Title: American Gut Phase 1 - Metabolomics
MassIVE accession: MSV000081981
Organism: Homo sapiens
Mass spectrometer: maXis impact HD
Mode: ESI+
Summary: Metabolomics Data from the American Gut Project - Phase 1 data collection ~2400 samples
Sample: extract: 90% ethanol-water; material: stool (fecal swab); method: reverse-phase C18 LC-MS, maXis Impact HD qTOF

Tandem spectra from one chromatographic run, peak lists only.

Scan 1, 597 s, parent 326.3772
- Weak: 90.9770 / 158.9623 / 186.2256 / 87.0426 / 265.7622 / 238.1292 / 266.1021 / 187.2234 / 280.1632
- Strong: 326.3804

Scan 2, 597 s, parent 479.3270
- Weak: 311.1338 / 263.0974 / 359.2151 / 398.9094 / 476.3348 / 242.2882 / 124.9367 / 422.2281 / 311.1596
- Strong: 479.3231

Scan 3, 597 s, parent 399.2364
- Weak: 101.0967 / 328.1699 / 252.9051 / 286.3257
- Strong: 299.1611 / 199.0728 / 296.2955 / 397.2970 / 311.2947 / 378.9953

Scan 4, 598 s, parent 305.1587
- Weak: 212.2380 / 156.1836 / 303.1425 / 82.9449 / 287.9109 / 185.2148 / 132.9858 / 202.8913 / 211.9403
- Strong: 305.1560

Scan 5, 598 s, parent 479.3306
- Weak: 124.9374 / 107.9652 / 421.2278 / 311.3019 / 312.0079 / 363.0002 / 436.3652 / 477.3333 / 190.9012
- Strong: 479.3253

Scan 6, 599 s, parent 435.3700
- Weak: 115.0767 / 116.9941 / 321.1456 / 343.2057 / 365.1195 / 433.3748 / 227.1203 / 267.0933 / 283.2667
- Strong: 98.9840

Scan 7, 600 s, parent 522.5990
- Weak: 479.3190 / 184.8926 / 160.9979 / 519.2484 / 217.9245 / 489.0490 / 302.8249 / 519.3742
- Strong: 522.5931 / 190.9021

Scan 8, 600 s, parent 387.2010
- Weak: 341.1927 / 80.9484 / 376.0482 / 385.1970 / 371.2241 / 361.2711 / 383.2010
- Strong: 385.2921 / 387.1964 / 385.2587

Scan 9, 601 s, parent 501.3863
- Weak: 457.2933 / 123.0763 / 371.1613 / 431.1480 / 101.0679 / 331.1335
- Strong: 499.3614 / 365.1040 / 203.1267 / 458.2864

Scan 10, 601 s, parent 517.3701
- Weak: 515.3214 / 190.8952 / 294.2026 / 84.0428 / 399.1342 / 471.0262 / 479.3188 / 431.2285
- Strong: 517.3723 / 515.3657

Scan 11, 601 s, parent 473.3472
- Weak: 471.2365 / 80.9476 / 433.0380 / 427.8688 / 161.1297 / 133.0859 / 435.3659 / 451.9239
- Strong: 473.3450 / 471.3297

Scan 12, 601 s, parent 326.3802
- Weak: 158.9619 / 186.2265 / 283.1404 / 210.0738 / 81.0665 / 97.1018 / 324.2100 / 90.9765 / 186.2075
- Strong: 326.3792

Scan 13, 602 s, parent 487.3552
- Weak: 485.3536 / 133.0857 / 226.0428 / 240.9270 / 421.2470 / 319.1599 / 148.9399 / 254.1531 / 401.1703
- Strong: 487.3619

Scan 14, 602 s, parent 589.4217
- Weak: 587.4254 / 586.3411 / 587.3726 / 421.2291 / 586.4116 / 117.0862 / 148.0353 / 184.1724
- Strong: 589.4258 / 587.5509

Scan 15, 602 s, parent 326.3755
- Weak: 158.9612 / 90.9769 / 99.9833 / 187.2059 / 269.0306 / 242.0041 / 87.0465 / 198.8617 / 107.0852
- Strong: 326.3791

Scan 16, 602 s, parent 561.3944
- Weak: 559.5132 / 515.3396 / 282.2701 / 559.2962 / 310.3078 / 559.8667 / 236.9913 / 206.1330
- Strong: 561.4008 / 559.3852

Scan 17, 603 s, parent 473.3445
- Weak: 98.9830 / 457.3410 / 80.9474 / 359.2017 / 427.2238 / 403.3033 / 123.9359
- Strong: 473.3442 / 471.3340 / 471.3671

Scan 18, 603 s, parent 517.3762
- Weak: 515.3073 / 479.3335 / 515.2379 / 425.0186 / 403.1477 / 225.0419 / 118.1251 / 124.0774 / 326.9496
- Strong: 515.3599

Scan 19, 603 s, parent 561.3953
- Weak: 559.5221 / 559.2880 / 158.9646 / 491.3244 / 310.3046 / 362.8814 / 282.2701 / 309.6938
- Strong: 561.3976 / 559.3862

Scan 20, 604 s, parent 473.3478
- Weak: 470.3872 / 339.2384 / 426.2066 / 377.1838 / 307.0901 / 276.1519 / 402.3039
- Strong: 473.3456 / 471.3297 / 471.3625

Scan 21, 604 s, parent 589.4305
- Weak: 587.3965 / 586.3970 / 184.8884 / 586.4422 / 342.0234 / 107.9634 / 297.2912 / 531.3539
- Strong: 589.4274 / 587.5511

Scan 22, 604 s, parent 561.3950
- Weak: 515.3134 / 559.5178 / 310.3150 / 558.5035 / 559.8796 / 518.9882 / 479.3231 / 259.0433
- Strong: 561.3996 / 559.3843

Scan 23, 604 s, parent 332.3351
- Weak: 240.2671 / 91.0551 / 330.3453 / 241.2739 / 254.1182 / 80.9475 / 190.0822 / 330.1897 / 196.9593
- Strong: 332.3308

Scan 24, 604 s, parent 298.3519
- Strong: 184.8866 / 162.9922 / 272.2516 / 170.9315 / 186.2302 / 256.2664 / 129.0143 / 158.1929 / 251.9044 / 281.2044

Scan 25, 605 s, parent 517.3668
- Weak: 479.3262 / 491.3204 / 216.9199 / 124.9410 / 282.0753 / 491.8232 / 508.9709
- Strong: 517.3711 / 515.3577 / 515.3906

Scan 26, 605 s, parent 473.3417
- Weak: 426.3133 / 244.3031 / 98.9865 / 290.7157 / 116.0719 / 471.2823 / 124.0857
- Strong: 473.3453 / 471.3286 / 471.3637

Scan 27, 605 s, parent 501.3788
- Weak: 457.2679 / 458.2847 / 499.3494 / 87.0455 / 167.9211 / 333.1756 / 101.0704 / 235.0030 / 439.2444
- Strong: 501.3764

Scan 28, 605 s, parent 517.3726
- Weak: 479.3169 / 515.2619 / 457.3373 / 514.3697 / 80.9483 / 349.1436 / 460.0740
- Strong: 517.3707 / 515.3807 / 515.3666

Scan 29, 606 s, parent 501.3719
- Weak: 457.2801 / 101.0711 / 499.3586 / 498.3140 / 399.2426 / 499.3997 / 218.9384 / 160.0408 / 299.1565
- Strong: 501.3784

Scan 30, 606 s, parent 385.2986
- Weak: 383.1860 / 341.1953 / 349.0215 / 315.1859 / 162.0919 / 352.6668 / 276.0000 / 321.1182
- Strong: 385.2931 / 383.2781

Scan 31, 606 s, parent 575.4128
- Weak: 573.3544 / 573.4346 / 573.4866 / 572.4484 / 569.2863 / 87.0450 / 176.0719 / 515.6530 / 283.2585
- Strong: 575.4124

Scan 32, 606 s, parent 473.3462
- Weak: 471.2666 / 471.1640 / 342.0084 / 317.0081 / 249.0840 / 101.0722 / 201.1268
- Strong: 473.3483 / 471.3294 / 471.3654

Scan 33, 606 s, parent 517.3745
- Weak: 479.3251 / 443.2013 / 231.0878 / 400.9802 / 461.9649 / 515.2751 / 147.9419 / 82.9456
- Strong: 517.3705 / 515.3583

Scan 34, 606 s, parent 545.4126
- Weak: 479.3275 / 542.4435 / 543.4079 / 166.0961 / 543.3555 / 123.1237 / 500.2836 / 89.0606 / 308.9642
- Strong: 545.4057

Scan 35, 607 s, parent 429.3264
- Weak: 90.9753 / 324.3159 / 427.2242 / 311.2926 / 427.1758 / 183.0772 / 135.0056 / 170.9612
- Strong: 427.3037 / 427.3420

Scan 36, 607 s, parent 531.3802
- Weak: 529.4130 / 365.0975 / 529.3373 / 80.9514 / 98.0676 / 96.9239 / 114.9558 / 325.2043 / 512.4602
- Strong: 531.3853

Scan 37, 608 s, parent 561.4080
- Weak: 515.3194 / 226.9504 / 519.3164 / 559.1070 / 559.2892 / 559.8730 / 189.1095
- Strong: 559.4161 / 559.3804 / 559.5195

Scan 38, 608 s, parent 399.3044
- Strong: 311.2939 / 299.1552 / 101.0957 / 312.3042 / 283.2595 / 357.1525 / 199.0730 / 342.0012 / 350.8029 / 367.9940

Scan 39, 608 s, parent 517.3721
- Weak: 515.2747 / 479.3196 / 457.3470 / 502.3704 / 514.4661 / 230.9810 / 280.8226 / 503.3123
- Strong: 517.3740 / 515.3903

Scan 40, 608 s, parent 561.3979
- Weak: 559.5135 / 559.8618 / 479.3220 / 515.3244 / 327.3371 / 261.7953 / 310.3093
- Strong: 561.3983 / 559.4164 / 559.3814

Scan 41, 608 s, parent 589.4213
- Weak: 586.4008 / 587.3985 / 587.4525 / 221.1380 / 177.1165 / 334.8928 / 520.9837 / 587.2837
- Strong: 589.4289 / 587.5484

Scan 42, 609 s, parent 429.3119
- Weak: 324.3269 / 311.2867 / 311.7571 / 161.9959 / 427.2269 / 221.0320 / 381.1292 / 107.9647 / 377.7143
- Strong: 427.3027

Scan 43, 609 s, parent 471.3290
- Weak: 469.3562 / 82.9462 / 452.3611 / 428.1109 / 469.3068 / 80.9459 / 160.1184 / 457.5316 / 404.8276
- Strong: 471.3293

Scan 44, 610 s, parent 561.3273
- Weak: 282.2787 / 479.3274 / 558.4487 / 513.3724 / 531.0645 / 515.3035 / 333.1726
- Strong: 559.4059 / 561.3238 / 559.5175

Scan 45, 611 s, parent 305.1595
- Weak: 212.2345 / 303.1362 / 80.9467 / 270.0161 / 303.2734 / 205.1222 / 271.0220 / 253.9111 / 236.9910
- Strong: 305.1561

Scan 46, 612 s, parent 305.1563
- Weak: 303.1415 / 91.0573 / 302.8124 / 212.2314 / 287.1069 / 303.2652 / 80.0525 / 213.2381 / 80.9471
- Strong: 305.1569

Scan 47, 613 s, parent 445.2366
- Weak: 399.2444 / 80.9488 / 442.3573 / 274.9790 / 424.2700 / 101.0693 / 251.0090 / 83.9612
- Strong: 445.2416 / 443.3351

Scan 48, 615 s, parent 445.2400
- Weak: 216.9237 / 399.2374 / 148.9371 / 393.0016 / 82.9368 / 245.1169 / 443.2054 / 140.9040
- Strong: 443.3369 / 445.2428

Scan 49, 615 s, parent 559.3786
- Weak: 556.3593 / 557.3883 / 556.4571 / 457.2684 / 515.3145 / 133.0851 / 470.3542 / 388.9312 / 253.1573
- Strong: 559.3809

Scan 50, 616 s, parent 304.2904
- Strong: 302.3035 / 184.8937 / 140.9758 / 220.9974 / 244.1103 / 142.1596 / 82.9443 / 302.2535 / 212.8885 / 236.8984

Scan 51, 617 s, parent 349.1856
- Weak: 227.2023 / 347.1722 / 333.0632 / 278.0761 / 309.2153 / 347.2312 / 280.9922 / 321.2209 / 160.9757
- Strong: 349.1816

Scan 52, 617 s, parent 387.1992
- Weak: 341.1876 / 385.1978 / 342.1979 / 234.0353 / 283.1433 / 385.1607 / 281.0510 / 383.4435
- Strong: 387.1974 / 385.2908

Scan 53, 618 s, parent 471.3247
- Weak: 468.3069 / 365.1617 / 469.3149 / 409.1273 / 451.3755 / 107.9651 / 452.3749 / 468.8021 / 403.0060
- Strong: 471.3278

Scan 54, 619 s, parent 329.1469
- Weak: 192.1359 / 261.1116 / 273.1096 / 240.8890 / 152.1181
- Strong: 327.3839 / 327.2455 / 283.1503 / 80.9485 / 327.1972

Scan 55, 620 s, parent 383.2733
- Weak: 381.1700 / 366.9254 / 216.9247 / 237.9802 / 323.3380 / 342.9543 / 299.9216 / 287.3192 / 87.0427
- Strong: 383.2784

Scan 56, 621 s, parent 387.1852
- Weak: 90.9775 / 385.1520 / 385.2053 / 341.1927 / 326.9895 / 180.8783 / 340.9742 / 314.7079 / 216.9141
- Strong: 385.2913

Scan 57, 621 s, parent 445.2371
- Weak: 443.2960 / 399.2401 / 216.9269 / 383.2345 / 278.0765 / 315.1645 / 276.9513 / 277.0925
- Strong: 445.2395 / 443.3330

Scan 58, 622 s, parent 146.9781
- Weak: 133.9590 / 135.0422 / 128.0729 / 86.9561 / 124.9571 / 129.0623 / 80.9478
- Strong: 123.9633

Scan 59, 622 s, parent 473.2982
- Weak: 471.2554 / 249.0831 / 434.2131 / 90.9805 / 453.3309 / 124.0518 / 269.1764 / 427.2593 / 274.9677
- Strong: 471.3304

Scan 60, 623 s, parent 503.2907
- Weak: 457.2820 / 501.2983 / 258.9783 / 246.9274 / 342.0373 / 437.2388 / 262.2433 / 375.2466
- Strong: 501.3776 / 503.2850

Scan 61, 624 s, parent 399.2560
- Strong: 312.2994 / 199.0669 / 299.1573 / 311.2896 / 133.9889 / 389.7131 / 356.0733 / 175.0312 / 266.9953 / 356.9981

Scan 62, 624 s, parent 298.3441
- Weak: 184.8888 / 90.9792 / 263.3048 / 86.1055 / 118.0881 / 283.1834 / 196.9714 / 239.0855 / 138.8984
- Strong: 298.3453

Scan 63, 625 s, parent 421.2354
- Weak: 221.0525 / 321.1442 / 419.2796 / 146.9816 / 203.0430 / 107.9652 / 226.9534 / 195.1223 / 203.0707
- Strong: 421.2356

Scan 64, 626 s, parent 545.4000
- Weak: 479.3253 / 543.4202 / 199.1693 / 543.2779 / 542.3799 / 89.0616 / 307.2858 / 509.3114 / 201.1103
- Strong: 545.4016

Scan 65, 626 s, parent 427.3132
- Weak: 311.2921 / 247.0219 / 199.1498 / 425.2806 / 234.9054 / 90.9766 / 399.2790 / 89.0610 / 198.9722
- Strong: 427.3084

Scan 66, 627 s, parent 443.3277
- Strong: 441.2800 / 399.2350 / 87.0457 / 320.1906 / 174.0195 / 360.2354 / 425.3039 / 441.3480 / 101.0736 / 242.2786

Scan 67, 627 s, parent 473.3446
- Weak: 220.9466 / 430.3161 / 268.0633 / 140.0684 / 286.8344 / 345.1236 / 182.1165
- Strong: 473.3436 / 471.3304 / 471.3643

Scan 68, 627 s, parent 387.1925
- Weak: 385.1784 / 80.9482 / 137.0126 / 371.1462 / 196.0791 / 216.9231 / 194.0181 / 269.0796
- Strong: 385.2941 / 341.1930

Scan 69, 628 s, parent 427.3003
- Weak: 90.9760 / 120.9700 / 173.1217 / 311.2864 / 371.1678 / 324.3206 / 367.2143 / 423.3444 / 425.2835
- Strong: 427.3014

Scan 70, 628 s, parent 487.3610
- Weak: 216.9255 / 485.0996 / 485.2437 / 485.4749 / 485.1682 / 123.9396 / 282.9786
- Strong: 487.3605 / 485.3819 / 485.3344

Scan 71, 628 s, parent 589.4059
- Weak: 587.4095 / 587.3648 / 365.1149 / 586.7339 / 586.3774 / 587.4611 / 421.2312 / 519.2638 / 352.8922
- Strong: 587.5463

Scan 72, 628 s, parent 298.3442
- Weak: 140.1527 / 195.1158 / 252.8797 / 254.2856 / 90.9699 / 189.0022 / 158.1653 / 255.1401 / 258.9551
- Strong: 298.3467

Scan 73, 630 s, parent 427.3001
- Weak: 425.2108 / 163.0270 / 425.3242 / 259.0377 / 303.1266 / 343.2200 / 235.2102 / 200.9470 / 409.2498
- Strong: 427.3016

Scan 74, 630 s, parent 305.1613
- Weak: 248.0829 / 303.3129 / 303.1763 / 222.9764
- Strong: 303.1384 / 192.0572 / 161.8119 / 303.1094 / 206.8855 / 191.0462

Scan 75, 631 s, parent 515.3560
- Weak: 512.3290 / 177.1092 / 513.3760 / 513.3075 / 513.5081 / 495.3997 / 273.0216 / 213.2184 / 512.4351
- Strong: 515.3547

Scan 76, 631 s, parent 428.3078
- Weak: 371.1695 / 161.0313 / 201.1136 / 246.9458
- Strong: 428.3122 / 324.3232 / 311.2929 / 90.9750 / 385.1862 / 426.3033
